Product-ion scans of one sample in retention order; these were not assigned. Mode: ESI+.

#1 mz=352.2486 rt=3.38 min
peaks <- data.frame(moz = c(74.0976, 352.2441, 335.3168, 98.0954, 59.0660, 127.0805, 279.0952, 59.0606),
  int = c(100, 87, 7, 4, 4, 3, 3, 2))

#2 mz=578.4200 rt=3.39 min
peaks <- data.frame(moz = c(578.4198, 560.4777, 184.0711, 560.4026, 464.3918, 543.4755, 561.4470, 524.4784, 104.1086, 561.3222, 420.3790, 436.3543, 280.2411, 435.3624, 542.4461, 524.4554, 450.3630, 542.4713, 405.3885, 561.4757, 322.2768, 478.3927, 124.9990, 258.1093, 291.2405),
  int = c(100, 13, 9, 5, 3, 2, 2, 2, 1, 1, 1, 1, 1, 1, 1, 1, 1, 1, 1, 1, 1, 1, 1, 1, 1))

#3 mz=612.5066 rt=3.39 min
peaks <- data.frame(moz = c(612.5107, 595.4898, 279.2318, 577.4850, 559.4832, 297.2402, 315.2589, 457.0250, 419.3879, 487.0613, 595.3645, 419.3769, 559.4585, 549.4813, 610.5471, 595.4317, 489.4810, 89.0662, 371.2321, 577.5131, 88.1123, 177.1249, 405.3661, 405.3850, 133.0828, 177.1033, 595.4007, 595.4565, 594.4333, 541.4407, 531.4636, 508.2817, 419.4117, 171.1016, 85.1045, 133.0950),
  int = c(100, 27, 15, 12, 11, 9, 7, 5, 5, 4, 3, 3, 3, 2, 2, 2, 2, 2, 2, 1, 1, 1, 1, 1, 1, 1, 1, 1, 1, 1, 1, 1, 1, 1, 1, 1))

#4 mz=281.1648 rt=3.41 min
peaks <- data.frame(moz = c(151.0281, 150.0268, 149.0227, 281.1655, 207.0908, 206.0899, 121.0291, 205.0892, 123.0325, 122.0332, 93.0341, 57.0755, 65.0410, 123.0430, 263.1359, 66.0436, 264.1672),
  int = c(100, 92, 50, 28, 23, 5, 4, 4, 3, 3, 2, 1, 1, 1, 1, 1, 1))

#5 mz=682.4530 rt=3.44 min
peaks <- data.frame(moz = c(665.3492, 674.0014, 531.2656, 59.0640, 622.3431, 411.1884, 673.4757, 177.1009, 637.3402, 279.1189, 133.0832, 531.2914, 673.9666, 609.3849, 133.0631, 307.1191, 680.3150, 673.5095, 624.3903, 622.1985, 609.2717, 545.2421, 237.1701, 119.0822, 295.1182, 113.1316, 413.1923, 119.0918, 235.1414),
  int = c(100, 29, 21, 16, 15, 13, 13, 13, 13, 13, 12, 10, 10, 10, 8, 8, 8, 8, 8, 7, 7, 7, 7, 5, 5, 4, 4, 3, 3))

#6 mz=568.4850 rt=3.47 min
peaks <- data.frame(moz = c(568.4828, 533.4589, 551.4624, 515.4482, 497.4370, 279.2316, 487.4576, 265.2132, 327.2056, 357.3369, 133.0841, 401.3363, 551.3644, 473.4384, 550.4522, 285.1680, 285.2989, 415.3721, 433.3660, 284.2976, 305.2639, 505.4684, 419.3826, 177.1097, 427.3575, 271.2381, 178.1240, 119.0869, 251.1957, 89.0596, 261.2253, 191.1839, 223.1689, 263.2331, 508.2371, 508.3644),
  int = c(100, 67, 55, 28, 19, 10, 7, 5, 4, 3, 3, 3, 3, 3, 2, 2, 2, 2, 2, 2, 2, 2, 2, 2, 2, 1, 1, 1, 1, 1, 1, 1, 1, 1, 1, 1))

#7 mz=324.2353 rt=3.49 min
peaks <- data.frame(moz = c(324.2351, 112.0760, 146.0624, 123.1149, 279.1612, 149.0222, 69.0708, 179.1741, 109.1045, 83.0868, 205.0820, 289.1663, 186.0881, 186.0962, 268.1779, 84.0825, 95.0857, 306.2059, 306.2505),
  int = c(100, 18, 14, 4, 3, 3, 2, 2, 1, 1, 1, 1, 1, 1, 1, 1, 1, 1, 1))

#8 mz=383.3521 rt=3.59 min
peaks <- data.frame(moz = c(301.1418, 109.1004, 365.3424, 127.1146, 323.2244, 81.0689, 239.2395, 67.0537, 157.0967, 95.0909, 119.0833, 263.0372, 57.0718, 59.0636, 365.3638, 67.0608, 131.0853),
  int = c(100, 69, 25, 20, 15, 8, 8, 5, 4, 4, 3, 3, 3, 3, 3, 3, 3))

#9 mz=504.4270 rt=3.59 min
peaks <- data.frame(moz = c(428.3688, 504.4313, 446.3756, 469.3542, 391.2920, 165.0917, 149.0216, 164.0835, 59.0635, 313.2813, 125.0560, 337.2100, 205.1186, 157.0886, 136.0845, 487.3594, 469.3999),
  int = c(100, 62, 50, 10, 9, 5, 5, 5, 3, 3, 2, 2, 1, 1, 1, 1, 1))

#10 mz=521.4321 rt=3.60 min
peaks <- data.frame(moz = c(521.4353, 59.0649, 184.0758, 503.3499, 457.3852, 504.4264, 503.4179, 427.3492, 130.1626, 59.0594, 461.4056, 104.1042),
  int = c(100, 9, 6, 6, 5, 5, 4, 3, 2, 2, 2, 1))

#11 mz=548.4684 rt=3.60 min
peaks <- data.frame(moz = c(548.4645, 531.4419, 279.2361, 531.2819, 495.4310, 251.1986, 513.4359, 489.2448, 531.4822, 119.0885, 181.1231, 277.2071, 317.1089, 123.1141, 531.1801, 383.3106, 95.0876, 195.1383, 419.3102, 109.1060, 335.1217, 81.0725, 133.1011, 489.2643, 433.3391, 233.1886, 191.1466, 296.2294, 147.1123, 243.1077, 237.1789, 530.5101, 137.1415, 184.0685, 163.1112, 335.2586),
  int = c(100, 77, 36, 31, 25, 22, 9, 8, 6, 6, 5, 5, 4, 4, 4, 4, 4, 4, 3, 3, 3, 3, 3, 3, 3, 3, 2, 2, 2, 2, 2, 2, 2, 2, 2, 2))

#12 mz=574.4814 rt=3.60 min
peaks <- data.frame(moz = c(574.4775, 279.1593, 557.4561, 149.0222, 205.0858, 279.2335, 277.2168, 539.4434, 521.4392, 473.3581, 296.1892, 473.3793, 413.3397, 539.4628, 565.8923, 487.3747, 261.2182, 369.3151, 81.0714, 209.1552, 455.3465, 123.1133, 501.3806, 451.3486, 259.2010, 391.2730, 277.2408, 149.1307, 121.0286, 313.2645, 296.2355, 521.4709, 109.0993, 469.3617, 433.3500, 427.3155),
  int = c(100, 86, 76, 37, 29, 12, 11, 8, 7, 5, 5, 4, 3, 3, 3, 2, 2, 2, 2, 2, 2, 2, 2, 2, 1, 1, 1, 1, 1, 1, 1, 1, 1, 1, 1, 1))

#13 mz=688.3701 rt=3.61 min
peaks <- data.frame(moz = c(688.3736, 671.3458, 551.2870, 431.2296, 392.2880, 391.2885, 511.2550, 393.2933, 411.2025, 279.1621, 285.1732, 549.2822, 105.0690, 549.2568, 149.0200, 245.1022, 381.1935, 280.1580, 671.5060, 483.1897, 205.0840, 253.1203, 403.2199, 533.3015, 653.4803, 206.0851, 179.0205, 393.2779, 405.1788, 150.0247, 533.2766, 277.2155, 395.2335, 249.1107, 129.0529, 281.1667),
  int = c(100, 58, 41, 29, 14, 10, 10, 9, 8, 6, 6, 5, 5, 5, 4, 4, 4, 4, 3, 3, 3, 3, 3, 3, 2, 2, 2, 2, 2, 2, 2, 2, 2, 2, 2, 2))

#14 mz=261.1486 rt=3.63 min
peaks <- data.frame(moz = c(98.9755, 159.0027, 141.0008, 139.9962, 160.0015, 160.0426, 226.1900, 201.0782, 200.0216, 244.1990, 201.0571, 99.9799, 160.0301, 59.0622, 159.9908, 159.0363),
  int = c(100, 51, 46, 28, 25, 25, 23, 22, 21, 18, 16, 12, 10, 9, 5, 5))

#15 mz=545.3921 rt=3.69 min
peaks <- data.frame(moz = c(511.3524, 528.3817, 417.1628, 245.0452, 527.4839, 431.3860, 510.3978, 295.2246, 527.4169, 155.1162, 485.3221, 165.0899, 59.0612, 417.1467, 88.1131, 447.4148, 184.0727, 129.1276, 528.4627, 485.1742, 483.0137, 265.1789, 411.3489, 238.2199, 111.1150, 492.4402, 267.0951, 267.1181, 59.0706, 227.0820, 220.1783, 89.1167, 133.1015, 486.2856, 181.0828, 277.2104),
  int = c(100, 46, 24, 12, 10, 9, 7, 7, 6, 5, 5, 5, 4, 4, 4, 4, 4, 4, 3, 3, 3, 3, 3, 3, 2, 2, 2, 2, 2, 2, 2, 2, 2, 2, 2, 2))

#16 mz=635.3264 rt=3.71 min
peaks <- data.frame(moz = c(635.3275, 579.2669, 523.2023, 467.1395, 219.1742, 361.0966, 163.1100, 335.1771, 271.2075, 279.1157, 59.0625, 223.0544, 618.4443, 417.1577, 241.1939, 575.4003, 215.1441, 297.1246, 355.2238, 633.3067, 305.0369),
  int = c(100, 19, 12, 5, 4, 2, 2, 1, 1, 1, 1, 1, 1, 1, 1, 1, 1, 1, 1, 1, 1))

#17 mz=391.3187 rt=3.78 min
peaks <- data.frame(moz = c(149.0228, 167.0334, 279.1594, 71.0865, 261.1478, 113.1321, 57.0719, 121.0280),
  int = c(100, 15, 9, 3, 3, 3, 2, 2))

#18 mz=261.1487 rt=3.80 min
peaks <- data.frame(moz = c(98.9739, 160.0346, 140.0014, 201.0596, 158.9939, 160.0046, 99.9802, 141.0033, 159.0117, 202.1267, 159.0304, 158.0122),
  int = c(100, 74, 53, 43, 41, 38, 32, 15, 11, 6, 5, 5))

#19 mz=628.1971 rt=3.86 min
peaks <- data.frame(moz = c(371.1021, 355.0706, 628.1961, 445.1202, 223.0632, 281.0501, 341.0174, 266.9988, 429.0887, 593.1589, 297.0827, 611.1710, 207.0321, 241.0737, 389.1136, 73.0477, 149.0437, 268.9774),
  int = c(100, 84, 74, 30, 24, 20, 17, 17, 16, 8, 8, 6, 5, 4, 3, 2, 2, 1))

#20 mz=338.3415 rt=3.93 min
peaks <- data.frame(moz = c(338.3441, 59.0624, 256.2665, 303.3068, 60.0824, 321.3260, 60.0635, 149.0224, 321.3099, 97.1000, 177.1663, 135.1201, 123.1247, 215.1209, 109.1032, 296.1617, 282.2769, 57.0701, 95.0856, 81.0716, 201.0432, 111.1153, 69.0720, 321.2110, 114.0956, 233.1522, 167.1422, 71.0892, 55.0556, 219.2111),
  int = c(100, 38, 15, 13, 11, 11, 9, 6, 4, 3, 3, 3, 3, 2, 2, 2, 2, 2, 2, 2, 2, 2, 1, 1, 1, 1, 1, 1, 1, 1))

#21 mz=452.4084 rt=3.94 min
peaks <- data.frame(moz = c(417.3741, 435.3864, 399.3589, 239.1484, 305.2480, 279.2356, 399.3775, 59.0633, 319.2655, 291.2358, 337.2816, 263.2412, 287.2702, 175.1516, 163.1495, 133.0983, 193.1208, 333.2886, 81.0693, 315.2702, 69.0709, 151.1508, 193.1630, 177.1626, 174.1489, 389.3744, 389.3939, 93.0722, 163.1294, 149.1305),
  int = c(100, 87, 9, 6, 5, 4, 3, 3, 3, 3, 3, 2, 2, 2, 2, 2, 2, 2, 1, 1, 1, 1, 1, 1, 1, 1, 1, 1, 1, 1))

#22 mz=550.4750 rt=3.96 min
peaks <- data.frame(moz = c(533.4622, 550.4744, 490.2606, 515.4477, 497.4339, 533.2781, 279.2242, 378.1278, 317.1006, 497.4601, 403.3523, 318.1077, 532.4465, 187.1491, 151.1171, 391.3738, 336.1252, 319.2687, 289.2544, 491.2412, 490.2978, 261.1934, 413.2740, 391.3453, 375.2904, 119.0887, 113.0975, 167.1440, 235.1986, 279.2396, 251.2140, 243.2142, 135.1221, 123.0847, 163.1114, 515.4791),
  int = c(100, 50, 27, 19, 12, 8, 7, 6, 4, 4, 4, 3, 3, 2, 2, 2, 2, 2, 2, 2, 2, 2, 2, 2, 2, 2, 2, 2, 2, 1, 1, 1, 1, 1, 1, 1))

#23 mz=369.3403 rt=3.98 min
peaks <- data.frame(moz = c(369.3402, 324.3276, 266.9811, 85.0652, 301.1394, 88.1133, 309.1762, 164.9527, 59.0618, 295.1543, 81.0712, 149.1290, 89.1147, 147.1155, 267.2774, 163.1484, 351.3721, 95.0857, 312.2534, 305.3362, 55.0566, 257.2165, 109.1038, 337.2915, 301.1658, 105.0706, 272.9548, 121.1035, 151.1497, 107.0868, 59.0678, 323.3161, 319.2859, 279.2340),
  int = c(100, 82, 13, 12, 9, 8, 8, 7, 6, 5, 4, 4, 4, 3, 3, 3, 3, 3, 3, 3, 3, 2, 2, 2, 2, 2, 2, 2, 2, 2, 1, 1, 1, 1))

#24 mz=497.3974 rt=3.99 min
peaks <- data.frame(moz = c(497.3958, 59.0623, 415.2757, 377.1318, 184.0744, 480.4046, 261.0482, 453.2694, 413.2577, 462.3472, 437.3201, 185.0788, 480.4885, 479.2383, 414.2594, 437.3025, 104.1068, 479.3888, 462.3958, 462.4192, 332.9057, 434.4050, 199.1682, 495.8170, 479.3301, 267.1505, 444.3932, 437.1541, 395.1393),
  int = c(100, 21, 7, 5, 4, 3, 2, 2, 2, 2, 2, 2, 2, 2, 1, 1, 1, 1, 1, 1, 1, 1, 1, 1, 1, 1, 1, 1, 1))

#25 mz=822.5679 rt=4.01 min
peaks <- data.frame(moz = c(822.5764, 804.5594, 184.0716, 431.2440, 762.4326, 432.2549, 415.2086, 430.2505, 429.2344, 430.2328, 819.9542, 763.5150, 763.4720, 639.5110),
  int = c(100, 59, 11, 3, 1, 1, 1, 1, 1, 1, 1, 1, 1, 1))

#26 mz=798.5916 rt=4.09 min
peaks <- data.frame(moz = c(391.2845, 780.5533, 149.0224, 184.0723, 279.1597, 167.0329, 408.3101, 261.1486, 113.1320),
  int = c(100, 39, 15, 8, 7, 5, 4, 3, 2))

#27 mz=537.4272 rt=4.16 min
peaks <- data.frame(moz = c(537.4245, 59.0624, 477.3274, 519.4651, 535.6721, 479.3699, 501.4576, 502.4367, 282.0553, 520.1380, 520.4138, 419.3583, 337.2049, 519.4058),
  int = c(100, 13, 3, 1, 1, 1, 1, 1, 1, 1, 1, 1, 1, 1))

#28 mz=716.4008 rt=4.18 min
peaks <- data.frame(moz = c(716.4061, 699.3796, 565.3020, 431.2290, 119.0853, 563.2893, 497.2069, 539.2880, 285.1700, 411.2058, 417.2268, 699.5463, 413.2188, 381.1927, 133.0642, 245.1043, 405.2098, 393.3015, 403.1958, 271.1382, 269.1254, 614.1786, 199.1130, 579.2996, 479.1902, 184.0732, 681.4822, 620.4139, 395.1983, 714.1357, 324.3392, 219.0871, 697.1436, 547.2875, 698.5066, 698.3846),
  int = c(100, 72, 29, 12, 11, 11, 5, 4, 4, 2, 2, 2, 2, 1, 1, 1, 1, 1, 1, 1, 1, 1, 1, 1, 1, 1, 1, 1, 1, 1, 1, 1, 1, 1, 1, 1))

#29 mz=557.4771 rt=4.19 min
peaks <- data.frame(moz = c(437.4378, 465.4440, 419.4336, 465.4242, 539.4553, 504.4532, 521.4723, 59.0622, 539.4810, 497.1796, 279.1113, 121.0983, 213.1800, 133.0876),
  int = c(100, 77, 69, 37, 30, 29, 26, 17, 13, 13, 10, 9, 4, 3))

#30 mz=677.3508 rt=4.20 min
peaks <- data.frame(moz = c(677.3470, 617.1946, 616.1881, 59.0618, 617.4009, 617.4311, 617.4562, 675.1830, 617.4804, 619.4200, 617.0842, 595.3964, 579.5251, 398.2892, 617.2437, 579.5457),
  int = c(100, 28, 10, 7, 4, 3, 2, 2, 2, 2, 2, 2, 1, 1, 1, 1))

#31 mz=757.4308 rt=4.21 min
peaks <- data.frame(moz = c(757.4363, 739.5064, 367.2496, 697.3764, 697.3975, 697.4250, 653.3593, 479.3334, 59.0631, 367.2280, 219.1783, 721.4841, 699.5026, 697.4509, 598.5017),
  int = c(100, 10, 4, 2, 2, 2, 2, 2, 1, 1, 1, 1, 1, 1, 1))

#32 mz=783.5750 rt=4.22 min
peaks <- data.frame(moz = c(783.5801, 393.3000, 413.2700, 184.0724, 766.4399, 781.0835, 723.2784, 663.5908, 301.1495, 765.5713, 701.3972, 413.3101, 393.2380, 392.0563),
  int = c(100, 46, 24, 6, 3, 2, 2, 2, 1, 1, 1, 1, 1, 1))

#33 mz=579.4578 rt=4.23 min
peaks <- data.frame(moz = c(579.4606, 301.1411, 562.4949, 561.4926, 544.4834, 543.4774, 526.4744, 525.4679, 279.2352),
  int = c(100, 66, 18, 7, 5, 3, 2, 1, 1))

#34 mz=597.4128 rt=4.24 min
peaks <- data.frame(moz = c(580.5011, 562.4933, 317.1791, 544.4837, 516.4792, 319.1923, 219.1731, 526.4706, 595.5353, 534.4974, 59.0620, 515.2600, 319.1020, 317.2164, 580.4140, 319.2173, 516.5013, 264.2435, 327.1981, 133.0842, 318.1119, 579.4220, 526.4913),
  int = c(100, 91, 39, 34, 13, 12, 10, 9, 8, 8, 8, 6, 6, 6, 5, 5, 5, 5, 5, 5, 4, 4, 4))

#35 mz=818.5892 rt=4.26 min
peaks <- data.frame(moz = c(818.5942, 800.5844, 184.0730, 759.4676, 635.4688),
  int = c(100, 20, 10, 2, 1))

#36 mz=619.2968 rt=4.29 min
peaks <- data.frame(moz = c(619.2930, 589.2827, 563.2387, 533.2405, 339.2580, 117.0125, 507.1536, 473.2791, 59.0618, 617.3348, 589.3179, 417.2412),
  int = c(100, 11, 4, 3, 1, 1, 1, 1, 1, 1, 1, 1))

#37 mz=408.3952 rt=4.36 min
peaks <- data.frame(moz = c(149.0225, 391.2854, 167.0337, 279.1592, 261.1500, 113.1335, 71.0860, 121.0279, 59.0619, 57.0713),
  int = c(100, 67, 15, 11, 4, 4, 3, 1, 1, 1))

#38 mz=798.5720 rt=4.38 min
peaks <- data.frame(moz = c(798.5654, 780.5557, 391.2843, 184.0727, 149.0231, 279.1601, 739.4849, 167.0337, 261.1492, 408.3130, 615.4899, 113.1327),
  int = c(100, 86, 64, 16, 9, 4, 4, 3, 3, 2, 2, 1))

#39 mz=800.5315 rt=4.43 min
peaks <- data.frame(moz = c(782.5690, 184.0725, 392.2854, 391.2832, 393.2925),
  int = c(100, 16, 3, 2, 2))

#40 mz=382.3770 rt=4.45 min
peaks <- data.frame(moz = c(382.3806, 59.0619, 102.1288, 365.3365, 103.1291, 104.0688, 300.2348, 347.3286, 364.3351, 324.3294, 323.2197, 301.1435, 103.0875, 88.1119, 149.0221, 365.2853, 365.3696, 329.2436, 329.3307, 324.3092, 347.2122, 199.9663, 150.0248, 215.9910, 365.2198, 347.1899, 341.2118, 324.3435, 322.2068, 173.0958, 301.1592, 159.1181, 280.9218, 259.9434, 221.1334, 185.1347),
  int = c(100, 47, 26, 17, 13, 6, 5, 5, 5, 4, 4, 4, 4, 4, 3, 3, 3, 2, 2, 2, 2, 2, 2, 2, 2, 2, 1, 1, 1, 1, 1, 1, 1, 1, 1, 1))

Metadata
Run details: method: reversed-phase LC-MS positive mode QTOF; run type: pooled QC
Study: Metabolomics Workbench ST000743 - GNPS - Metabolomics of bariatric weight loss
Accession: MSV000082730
